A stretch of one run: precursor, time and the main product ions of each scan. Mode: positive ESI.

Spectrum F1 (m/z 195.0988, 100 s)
195.1005  100; 191.0207  10; 182.9505  9; 175.9712  13; 174.9989  10; 164.0319  14; 153.9755  10; 151.0067  8; 150.1373  12; 145.0279  9; 142.0458  8; 138.0662  8; 137.0579  15; 135.0424  18; 126.9696  8; 125.0026  7; 117.0676  13; 84.9374  11

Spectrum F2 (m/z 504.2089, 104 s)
504.2122  67; 501.8903  12; 397.0539  15; 385.1735  18; 384.1662  100; 342.1487  19; 338.2653  11; 328.0055  11; 305.1136  11; 297.0181  12; 258.1356  12; 254.1084  21; 247.0102  11; 159.0931  26; 159.0618  12; 154.0985  13; 152.0784  45; 110.0695  20

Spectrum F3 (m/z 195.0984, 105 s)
195.1000  100; 186.9694  1; 177.1321  1; 177.0455  1; 177.0143  2; 176.9681  2; 172.9965  3; 161.0412  3; 155.0272  2; 154.0694  3; 149.9421  2; 137.0680  1; 135.0471  2; 134.0621  2; 125.0974  2; 124.1145  1; 98.0592  2

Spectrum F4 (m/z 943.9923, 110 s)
943.9919  100; 784.5087  7; 595.5265  7; 568.6929  8; 564.1042  6; 482.8387  6; 444.9360  5; 428.9326  7; 398.9684  6; 313.2138  7; 309.0847  9; 307.0295  5; 304.0252  7; 284.1644  6; 212.9478  6; 203.0462  6; 195.0877  12; 164.0946  5

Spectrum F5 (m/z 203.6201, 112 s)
181.0483  12; 173.1259  9; 172.0580  10; 148.0651  9; 147.0620  9; 146.0584  12; 143.9823  8; 123.0083  8; 116.9969  7; 116.0677  11; 111.0431  9; 110.0975  9; 92.0564  8; 91.0525  25; 86.1025  12; 84.9573  8; 84.0792  100; 80.0622  11

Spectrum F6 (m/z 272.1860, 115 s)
272.1864  100; 255.1557  5; 232.0045  9; 221.1551  5; 218.9552  8; 215.9922  6; 198.9954  6; 189.0551  8; 183.9351  8; 171.0402  6; 169.9877  7; 147.9763  6; 141.1487  7; 140.1423  8; 130.0658  8; 123.1194  5; 83.0226  7; 79.0437  6

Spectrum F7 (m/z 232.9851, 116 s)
232.9853  100; 214.9793  10; 205.0194  7; 199.0322  10; 172.0603  9; 169.0311  7; 168.9510  9; 163.0262  10; 162.0125  12; 153.0230  7; 144.9738  6; 117.0657  8; 101.0003  11; 84.9628  10

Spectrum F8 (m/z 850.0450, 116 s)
850.0536  29; 809.9962  6; 809.0068  22; 808.0029  100; 675.9771  18; 563.9746  7; 523.9606  6; 480.0323  5; 442.9751  16; 434.0693  6; 397.0190  6; 299.9211  6; 234.9768  7; 232.9832  44; 229.0492  7; 228.9324  6; 180.0556  6; 173.1253  5

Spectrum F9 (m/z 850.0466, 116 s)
850.0404  15; 837.7727  6; 808.9993  15; 808.0049  100; 635.9276  6; 632.9494  5; 544.0461  5; 442.9827  26; 431.9508  6; 358.8798  5; 267.9899  6; 247.9410  6; 238.9974  6; 235.9802  8; 232.9855  6; 227.9292  8; 212.9180  10; 208.9618  5

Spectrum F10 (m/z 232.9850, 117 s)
232.9840  100; 225.0645  10; 212.0064  11; 206.0781  10; 205.0154  5; 199.0999  10; 192.9316  8; 180.9797  21; 171.0922  11; 154.0253  9; 153.0268  8; 133.9229  6; 122.9525  11; 100.9891  10; 84.9535  11

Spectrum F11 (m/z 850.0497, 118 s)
850.0505  17; 807.9985  100; 789.7700  4; 675.9693  6; 665.9936  5; 563.9623  7; 461.0226  5; 442.9879  5; 438.0249  7; 329.9783  4; 245.9367  5; 234.9857  5; 232.9850  25; 230.9292  5; 229.9161  5; 228.9032  5; 227.9197  6; 173.9912  5

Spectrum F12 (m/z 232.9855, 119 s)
232.9859  100; 228.9634  6; 217.0263  6; 216.0616  8; 207.1101  7; 206.0076  10; 190.1080  7; 163.0304  6; 161.1013  8; 153.0289  10; 136.0858  8; 125.9344  8; 84.9590  5

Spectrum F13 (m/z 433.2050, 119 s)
433.2048  100; 407.9763  10; 387.8698  10; 375.0034  10; 352.9381  10; 300.9739  9; 263.1159  9; 247.0885  12; 242.9296  11; 225.1032  11; 211.0153  17; 197.0905  10; 195.0655  11; 194.9730  9; 183.0809  59; 177.0515  20; 149.0579  13; 131.0488  9

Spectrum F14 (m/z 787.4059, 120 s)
654.9791  9; 600.4004  17; 600.3780  16; 599.3917  100; 599.3088  8; 492.9991  7; 475.9501  9; 462.3030  8; 385.3720  10; 311.0478  8; 298.2057  8; 245.1514  7; 216.1232  42; 183.0905  9; 166.1605  7; 157.8207  7; 139.0411  8; 102.0916  7

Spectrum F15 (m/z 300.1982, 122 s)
300.2010  100; 281.2529  17; 275.0813  13; 219.0140  14; 211.1031  17; 206.1464  13; 202.0965  15; 200.1583  14; 198.9741  13; 193.1367  12; 179.9717  13; 148.9787  13; 147.9854  13; 143.9969  16; 123.1149  31; 123.0815  12; 102.0922  21; 81.0685  16

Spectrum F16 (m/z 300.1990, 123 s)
300.1990  100; 298.2026  15; 287.0075  14; 271.0925  12; 256.9893  13; 228.9989  12; 216.1215  51; 214.0000  11; 210.0953  11; 202.1056  20; 193.1388  94; 193.0879  11; 190.7901  10; 173.0939  11; 156.1004  10; 149.9369  10; 123.1150  19; 106.0115  10

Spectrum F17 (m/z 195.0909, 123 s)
195.0880  100; 189.0453  10; 177.1255  8; 177.0585  7; 176.9371  7; 158.0433  8; 154.9037  6; 153.0536  6; 152.9859  7; 142.0485  10; 139.0676  6; 138.0637  12; 138.0256  6; 135.8754  8; 135.0711  11; 135.0412  23; 134.9293  8; 106.9910  8

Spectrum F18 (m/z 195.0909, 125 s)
195.0902  100; 185.0005  6; 172.9923  11; 170.9370  8; 168.0186  5; 167.1055  5; 155.0301  7; 151.9565  8; 138.0645  26; 137.0321  10; 136.0743  19; 135.0445  17; 132.0797  9; 129.9697  8; 126.0438  12; 123.1096  7; 123.0765  8; 110.0715  9

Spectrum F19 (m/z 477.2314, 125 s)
477.2354  76; 462.7299  5; 305.0725  4; 300.0288  5; 227.0621  7; 214.0922  10; 213.0910  100; 181.0644  9; 178.0084  5; 152.0622  6; 131.0681  4

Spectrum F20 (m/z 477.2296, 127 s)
477.2306  100; 451.1804  4; 384.1122  4; 374.9724  3; 353.3418  5; 288.0612  3; 286.1010  4; 282.1308  3; 276.0517  5; 267.9983  3; 240.1125  4; 214.0961  11; 213.0908  69; 213.0636  6; 195.0850  3; 182.9624  3; 181.0644  12; 176.9005  4

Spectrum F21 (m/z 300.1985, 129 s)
300.1961  100; 285.1938  9; 280.0582  9; 229.1304  8; 217.1183  8; 216.1275  14; 206.1430  8; 202.1107  15; 193.1365  93; 192.8611  9; 162.9992  9; 162.0738  8; 158.8211  8; 152.9453  7; 147.0781  9; 123.1151  32; 102.0898  39; 95.0848  17

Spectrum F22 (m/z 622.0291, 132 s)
622.0283  100; 558.0208  4; 540.0031  3; 475.9935  3; 438.9922  4; 413.9764  6; 393.9703  10; 378.0535  3; 332.9267  4; 331.9509  6; 290.9254  3; 274.9311  4; 270.9794  3; 248.9153  4; 244.9231  4; 243.9392  4; 218.0647  3; 170.0074  3

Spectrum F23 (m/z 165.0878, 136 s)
165.0881  100; 161.0176  8; 149.0137  19; 147.1077  11; 143.9967  19; 125.9842  12; 117.0539  10; 102.9669  29; 97.9918  9; 93.0192  6; 84.9579  28; 84.0525  12

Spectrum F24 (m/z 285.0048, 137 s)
268.9814  18; 267.9795  100; 266.9830  19; 265.9816  22; 249.9606  7; 239.0017  9; 225.9656  48; 224.9762  8; 223.9707  24; 223.8965  7; 171.1442  7; 158.0862  10; 157.0798  14; 145.0518  7; 143.0734  14; 141.0555  7; 140.0483  12; 117.0556  25

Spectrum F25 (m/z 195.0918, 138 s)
195.0914  100; 172.9672  10; 171.0288  8; 139.0692  8; 138.0638  14; 137.0572  14; 136.0495  7; 135.0450  41; 133.9673  8; 133.9216  10; 125.0022  10; 121.0937  10; 120.0765  4; 113.9842  6; 113.9628  7; 105.0321  6; 89.0610  10; 83.0592  12

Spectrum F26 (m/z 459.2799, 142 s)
459.2806  100; 418.0857  9; 359.0442  8; 355.1263  10; 339.2246  8; 314.8378  8; 260.9500  9; 257.1311  9; 239.1476  9; 223.0628  9; 221.1379  27; 213.0857  9; 177.1115  61; 134.0865  8; 133.0850  68; 89.0592  45; 89.0372  8; 86.0970  8

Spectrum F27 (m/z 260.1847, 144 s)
260.1870  100; 239.0921  5; 229.9175  5; 219.0309  6; 218.9161  5; 217.1184  5; 217.0500  4; 201.1088  12; 197.0119  3; 187.9290  4; 176.9790  7; 145.0606  5; 143.9471  5; 138.9594  4; 134.9871  4; 86.0945  4; 86.0319  4; 85.0277  32

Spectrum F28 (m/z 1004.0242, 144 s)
1001.8959  18; 944.9861  42; 943.9943  100; 835.4037  20; 772.8689  22; 761.8824  14; 690.8725  13; 655.9174  13; 512.8179  18; 437.9743  16; 415.4812  14; 352.8516  14; 333.8940  13; 326.8083  13; 268.0215  17; 203.0866  14; 203.0559  22; 153.0617  16

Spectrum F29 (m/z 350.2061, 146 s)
350.2050  100; 293.0814  12; 279.0520  15; 270.9378  10; 250.1508  21; 243.1489  26; 221.1608  13; 217.1267  13; 216.1183  19; 202.1062  41; 201.0514  13; 181.0838  11; 169.9990  10; 159.0617  11; 156.0964  12; 143.0944  11; 110.0747  12; 102.0895  12

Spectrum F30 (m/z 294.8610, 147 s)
285.9832  27; 265.2497  25; 250.1537  35; 245.1437  30; 232.1436  25; 223.8261  79; 221.1636  23; 216.1205  48; 201.0914  23; 200.0144  25; 193.1379  100; 159.0632  22; 123.1150  69; 123.0957  22; 103.0965  23; 102.0899  69; 84.0779  40; 81.0676  24

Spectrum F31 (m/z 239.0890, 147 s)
239.0875  100; 226.0713  10; 220.1311  11; 219.0934  4; 217.0172  9; 215.9343  7; 211.0263  12; 195.0961  9; 194.0924  10; 183.0309  9; 178.9903  8; 173.9888  8; 172.9968  8; 165.1288  9; 159.0790  8

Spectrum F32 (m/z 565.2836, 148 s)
565.2855  100; 512.0404  6; 504.3047  6; 492.9576  10; 485.0988  8; 427.9952  9; 421.0605  6; 383.0902  7; 371.0723  7; 359.1683  7; 351.8059  8; 314.8442  6; 314.0872  7; 281.8965  9; 259.9295  6; 216.0363  6; 215.1381  6; 211.0615  7

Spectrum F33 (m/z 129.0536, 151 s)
129.0543  50; 127.0341  7; 118.0472  8; 111.0760  9; 105.0407  7; 102.0598  7; 101.0589  100; 87.0708  5

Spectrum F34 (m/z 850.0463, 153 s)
850.0453  57; 809.9075  8; 808.9943  17; 808.0049  100; 748.0722  9; 702.4761  8; 675.9797  16; 616.0190  8; 479.0939  8; 478.8762  8; 447.9011  9; 331.8167  9; 322.9402  8; 307.9832  8; 306.1378  11; 299.9238  23; 239.1237  9; 139.0471  7

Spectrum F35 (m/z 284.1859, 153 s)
284.1882  100; 267.0965  8; 265.2192  8; 241.0862  9; 227.9735  9; 225.1076  7; 215.0197  13; 210.0807  7; 207.0564  7; 205.0736  9; 203.1147  9; 182.0311  7; 181.1197  7; 171.1183  7; 137.0653  10; 123.1149  6; 85.0268  30; 84.9612  11

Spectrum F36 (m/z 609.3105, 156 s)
609.3073  100; 593.2157  10; 509.6055  9; 501.4986  9; 453.2055  6; 432.3506  7; 393.9751  10; 382.1594  7; 373.6640  8; 353.1554  6; 295.1503  6; 251.0602  6; 232.1159  6; 195.0343  6; 173.1304  15; 159.0891  6; 158.1010  6; 115.0861  6

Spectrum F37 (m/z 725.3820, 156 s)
725.3837  100; 671.0442  39; 668.1328  44; 608.0035  36; 487.2494  42; 477.3138  36; 458.0525  34; 417.2127  47; 416.2170  41; 395.2118  47; 390.2053  33; 367.2233  36; 296.2009  35; 254.1438  42; 235.1360  52; 224.0989  35; 211.1215  56; 202.0362  36

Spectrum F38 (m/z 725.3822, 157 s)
725.3878  100; 594.2810  25; 575.1494  26; 544.7478  23; 512.0359  25; 510.2659  31; 509.3127  23; 507.2432  25; 455.2495  25; 429.4392  32; 396.2187  25; 347.1953  27; 239.1126  48; 209.0918  22; 159.0914  58; 151.0336  21; 146.0578  23; 122.0672  23

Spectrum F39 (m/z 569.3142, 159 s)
569.3180  100; 567.2419  10; 552.2987  9; 505.7849  7; 488.0156  8; 456.9980  10; 455.7546  12; 384.7290  6; 329.1693  7; 306.6656  13; 294.1567  8; 246.1842  7; 228.1361  10; 226.1552  7; 201.1227  8; 197.1051  9; 173.1246  8; 155.0811  7

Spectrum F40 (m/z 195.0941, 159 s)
195.0941  100; 178.9992  6; 178.0715  7; 176.0698  16; 166.0917  9; 153.0152  10; 141.9648  4; 138.0647  45; 135.1145  12; 135.0434  35; 130.0673  8; 128.9822  9; 121.1017  7; 120.0826  10; 112.9918  9; 106.9901  7; 93.0676  4; 91.0534  6

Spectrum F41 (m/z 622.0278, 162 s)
622.0300  100; 539.9992  11; 455.9905  4; 413.9779  4; 393.9710  3; 331.9521  4; 291.9405  4; 290.9306  4; 289.9467  5; 288.9308  3; 287.9459  3; 285.9523  5; 265.9399  3; 245.9378  5; 232.9207  3; 228.9106  3; 227.9218  4; 225.9254  4

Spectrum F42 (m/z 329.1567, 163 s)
329.1588  100; 302.9987  13; 263.0510  9; 259.0141  10; 255.1072  14; 243.1124  11; 239.0249  13; 238.0173  8; 212.9889  9; 193.1306  10; 185.9863  8; 183.0543  11; 181.0778  8; 168.0538  9; 157.0080  8; 144.0778  8; 121.1013  10; 118.9944  9

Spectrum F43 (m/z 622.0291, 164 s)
622.0279  100; 540.0005  11; 475.9928  3; 421.3719  3; 413.9693  3; 372.9388  3; 333.9442  3; 331.9524  9; 309.9503  3; 291.9355  3; 287.9427  4; 249.9264  4; 247.9266  3; 246.9174  4; 229.9165  5; 212.9157  6; 192.9601  3; 125.9940  4

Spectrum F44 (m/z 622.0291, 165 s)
622.0325  100; 605.3480  4; 540.0050  12; 534.8297  2; 477.9891  5; 456.2726  4; 393.9703  4; 373.9589  2; 356.1226  3; 351.9577  3; 310.0144  2; 290.9301  3; 289.9347  3; 250.9061  2; 248.9164  4; 245.9324  3; 227.9593  4; 133.0906  2

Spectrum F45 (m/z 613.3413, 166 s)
613.3444  100; 591.1365  9; 511.0036  9; 509.6801  10; 482.9378  10; 453.0056  11; 452.3773  11; 447.4898  10; 395.0070  10; 378.9355  10; 374.9469  12; 363.6903  11; 314.8634  11; 271.9929  14; 257.1193  10; 238.0685  13; 186.0688  12; 170.9935  10

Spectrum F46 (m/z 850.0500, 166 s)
850.0480  23; 809.0212  21; 808.0032  100; 737.3755  7; 711.9966  7; 709.6102  7; 675.9810  13; 519.7886  8; 514.9155  11; 491.2242  9; 440.6836  7; 386.1845  8; 315.9479  7; 245.9356  9; 175.9819  8; 174.0031  9; 160.0925  8; 83.0613  8

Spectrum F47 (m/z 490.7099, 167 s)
490.7100  100; 478.2655  7; 449.1659  6; 442.4751  9; 436.1421  11; 434.6727  11; 425.6763  10; 410.7594  6; 363.1274  10; 355.1209  6; 295.1322  6; 270.1074  7; 261.9870  6; 197.0373  7; 190.0642  6; 131.0513  7; 121.0412  6; 110.0718  20

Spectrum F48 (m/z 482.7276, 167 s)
482.7346  57; 400.7919  26; 368.1176  19; 359.2502  22; 330.9677  20; 300.1699  26; 289.0997  21; 287.1783  25; 286.1347  24; 266.2802  23; 263.0400  20; 249.0373  22; 243.8333  22; 215.0861  22; 214.9681  20; 169.0715  24; 159.0912  30; 110.0686  100

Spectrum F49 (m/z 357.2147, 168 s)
357.2125  100; 355.1665  4; 250.1552  77; 217.1254  4; 216.1221  14; 202.1076  5; 197.1372  3; 159.0627  9; 145.0481  6; 143.0914  18; 123.1131  5; 115.0414  3; 99.0422  4

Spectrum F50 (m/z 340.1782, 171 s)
340.1809  100; 337.1931  12; 324.1278  8; 315.1927  7; 306.0106  13; 300.3085  10; 282.9174  14; 272.9958  8; 269.0604  10; 247.0773  9; 236.8819  11; 225.0902  10; 222.0107  11; 218.9902  9; 184.9045  7; 173.1304  12; 167.9551  7; 94.0274  7

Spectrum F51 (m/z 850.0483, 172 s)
850.0563  50; 808.9937  21; 808.0022  100; 687.9991  11; 683.1328  9; 675.9821  18; 652.5432  10; 583.9683  14; 524.5143  10; 475.8711  11; 452.9403  9; 444.8363  10; 418.7668  10; 318.8322  10; 263.9419  9; 227.9262  9; 224.9150  9; 151.9906  9

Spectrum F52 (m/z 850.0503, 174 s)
850.0524  22; 808.0019  100; 727.8287  11; 676.9681  10; 594.0006  12; 552.9773  12; 523.9573  10; 481.9686  10; 451.9520  12; 315.1351  15; 271.0293  11; 248.9122  10; 246.9144  16; 244.9353  12; 242.9226  12; 208.9213  12; 184.0077  10; 96.0611  10

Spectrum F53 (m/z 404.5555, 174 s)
391.2209  10; 379.2563  15; 369.0150  10; 362.1975  12; 361.6983  14; 321.1697  10; 305.0761  9; 296.0426  16; 253.1668  21; 237.1598  12; 204.1276  12; 201.0050  10; 195.0816  10; 166.9459  9; 159.0918  14; 132.1002  56; 130.0650  9; 86.0952  100

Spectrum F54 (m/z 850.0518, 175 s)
850.0547  27; 807.9999  100; 675.9832  13; 632.8353  7; 619.1791  7; 565.9485  8; 489.8335  11; 451.9718  7; 432.9385  7; 283.0251  7; 245.0013  8; 233.9781  8; 212.9151  6; 191.0647  7; 175.0328  11; 173.9866  7; 138.0509  7; 80.9474  6

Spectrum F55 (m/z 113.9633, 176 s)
113.9622  100; 104.0120  18; 95.0073  6; 91.0587  15; 87.0015  13; 82.0172  13

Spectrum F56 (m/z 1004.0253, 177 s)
945.0280  19; 943.9932  100; 853.2267  12; 739.9734  11; 671.1276  10; 667.8858  11; 595.2219  11; 591.2333  13; 567.1534  13; 563.0186  11; 518.0702  12; 474.0920  16; 417.7792  11; 406.8026  9; 354.4237  10; 327.1588  9; 197.1331  10; 86.0958  15

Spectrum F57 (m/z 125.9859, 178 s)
112.0347  15; 109.0208  12; 98.9953  10; 97.0119  15; 84.9595  100; 84.0545  15; 83.0732  8; 82.0712  14

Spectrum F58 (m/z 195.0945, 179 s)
179.0974  40; 177.0456  35; 174.9821  29; 168.0172  50; 155.0260  40; 152.9439  40; 152.0044  39; 149.0089  40; 138.0664  100; 137.8602  12; 136.0744  22; 135.0397  20; 133.0663  38; 123.0407  13; 115.9599  31; 104.0170  54; 103.9530  36; 97.0047  37

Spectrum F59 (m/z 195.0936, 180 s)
181.0474  40; 173.9863  59; 170.9477  41; 165.0513  40; 147.9878  31; 138.0655  83; 137.0994  100; 135.0456  51; 134.9405  20; 130.9876  40; 126.0616  34; 125.0765  26; 109.1026  53; 99.0843  38

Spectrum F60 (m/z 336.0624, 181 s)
336.0626  70; 318.0523  22; 288.0260  25; 287.0288  32; 286.0237  100; 261.0247  9; 260.0263  30; 259.0303  14; 258.0336  52; 242.0391  11; 232.0321  10; 230.0349  14; 229.0520  8; 206.1001  9; 203.0080  8; 200.0223  8; 167.0709  9; 142.0995  9

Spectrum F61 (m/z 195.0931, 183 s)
195.0917  100; 180.0613  7; 178.9635  10; 178.9457  18; 168.9445  12; 168.0576  19; 156.9759  10; 155.0326  20; 153.0107  13; 138.0668  34; 137.0957  26; 136.8867  15; 135.0423  30; 132.9756  14; 124.0848  5

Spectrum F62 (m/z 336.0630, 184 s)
336.0633  95; 320.2571  6; 319.0576  9; 318.0536  20; 288.0313  20; 287.0328  15; 286.0275  100; 270.1265  6; 260.0276  27; 259.0318  14; 258.0294  58; 232.0316  8; 230.0360  20; 229.0027  5; 228.0245  6; 223.0325  5; 167.0749  10; 166.0669  6

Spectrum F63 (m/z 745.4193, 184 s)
745.4207  100; 742.4461  9; 726.9171  9; 687.2778  9; 675.3662  10; 594.6863  8; 569.2050  8; 524.1302  9; 467.7401  9; 424.6759  8; 418.0806  7; 415.2014  8; 361.0423  9; 356.8946  7; 337.9112  7; 306.9658  7; 266.9870  9; 243.1384  8

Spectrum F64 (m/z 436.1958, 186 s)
436.1986  100; 354.3739  7; 352.0159  4; 302.1714  4; 262.1676  4; 261.1645  8; 260.1645  52; 255.1143  4; 218.1126  4; 212.9665  4; 202.1099  4; 188.0539  3; 183.0798  11; 157.0842  5; 116.1056  7; 100.1151  3; 98.1004  4; 80.9473  7

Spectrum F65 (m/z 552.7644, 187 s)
528.0102  20; 527.9814  21; 527.4884  29; 526.9866  100; 526.4793  22; 516.5015  15; 509.4697  15; 507.9948  21; 489.4883  16; 451.4905  22; 394.9445  15; 321.9374  20; 231.1475  16; 229.9173  16; 177.0530  32; 132.1023  15; 115.9599  20; 110.0726  18

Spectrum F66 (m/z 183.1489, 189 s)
183.1503  77; 174.9721  13; 162.0090  16; 161.0098  21; 159.9684  41; 156.1389  100; 150.9813  16; 148.9782  12; 141.9621  26; 124.0830  16; 123.0387  25; 119.0065  13; 106.9403  14; 101.9628  15; 97.9681  33; 96.0854  14; 86.0977  16; 84.9582  14

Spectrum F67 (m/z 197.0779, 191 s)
197.0789  100; 195.0987  5; 187.0832  5; 174.9697  8; 170.0448  5; 156.9799  6; 156.9614  6; 156.0309  6; 154.9808  5; 154.9647  6; 145.1023  6; 137.0536  5; 132.9947  5; 123.0800  5; 112.0329  8; 95.0485  5; 92.9997  6; 82.0286  8

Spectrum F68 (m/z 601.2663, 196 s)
601.2668  100; 411.1679  5; 319.1399  5; 302.1138  6; 301.1552  19; 301.1174  52; 300.1456  5; 299.1435  12; 286.1199  5; 285.1230  33; 283.1052  6; 256.1131  13; 255.1112  89; 240.0911  6; 239.1173  7; 227.1139  23; 226.1031  5; 225.1019  14

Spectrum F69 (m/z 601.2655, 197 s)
601.2672  100; 369.1827  7; 319.1417  7; 302.1291  9; 301.1567  16; 301.1199  52; 300.1490  8; 299.1394  19; 286.1270  13; 285.1201  24; 283.1139  7; 267.1142  9; 257.1192  6; 255.1138  47; 227.1134  20; 225.1052  6; 224.1113  8; 196.1175  11

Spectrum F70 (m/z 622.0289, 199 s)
622.0267  100; 558.0107  3; 540.0025  14; 519.0297  3; 477.9857  5; 475.9940  5; 413.9746  4; 393.9694  7; 351.9572  3; 349.9654  5; 333.9491  5; 331.9548  4; 312.9110  3; 297.0985  4; 290.9256  3; 269.9363  6; 212.9166  5; 184.0792  4

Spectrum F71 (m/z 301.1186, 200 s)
301.1195  54; 299.2953  12; 284.1097  28; 283.1090  100; 255.1156  17; 242.1006  12; 241.0960  54; 240.1242  9; 240.0817  16; 239.0765  15; 229.0929  15; 227.1156  17; 226.0736  33; 225.0644  9; 217.9555  9; 204.0928  9; 198.0755  22; 181.0424  8

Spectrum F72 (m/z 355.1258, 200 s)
355.1275  53; 353.2645  8; 353.1577  12; 353.1072  7; 353.0737  8; 325.1202  6; 324.1031  33; 323.0985  100; 309.0453  7; 297.1127  12; 296.9970  8; 291.1950  8; 280.9471  8; 279.1562  6; 279.1082  7; 265.0556  7; 202.0153  6; 177.9247  9

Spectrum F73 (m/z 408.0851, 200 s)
408.0857  100; 383.0495  7; 370.9729  7; 332.0658  12; 327.1626  7; 317.1794  6; 306.0312  8; 304.0404  39; 294.0063  8; 288.0226  16; 287.0292  11; 286.0250  56; 260.0259  7; 259.0338  7; 258.0312  52; 230.0345  7; 203.0266  8; 122.0567  8

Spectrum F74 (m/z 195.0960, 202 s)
173.0093  29; 170.9401  32; 154.9902  24; 152.9352  42; 151.0468  30; 146.0954  60; 144.0862  41; 138.0663  100; 136.9849  42; 135.0444  57; 131.9741  41; 131.9459  26; 124.0474  46; 123.0465  69; 121.0874  32; 95.0861  42; 79.0481  30; 75.0232  40

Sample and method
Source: Homo sapiens
Instrument: maXis 4G
Preparation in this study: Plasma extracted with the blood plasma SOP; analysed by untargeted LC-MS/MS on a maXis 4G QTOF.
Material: blood plasma
Clinical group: liver cirrhosis
Data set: Nobel twin study blood plasma
Repository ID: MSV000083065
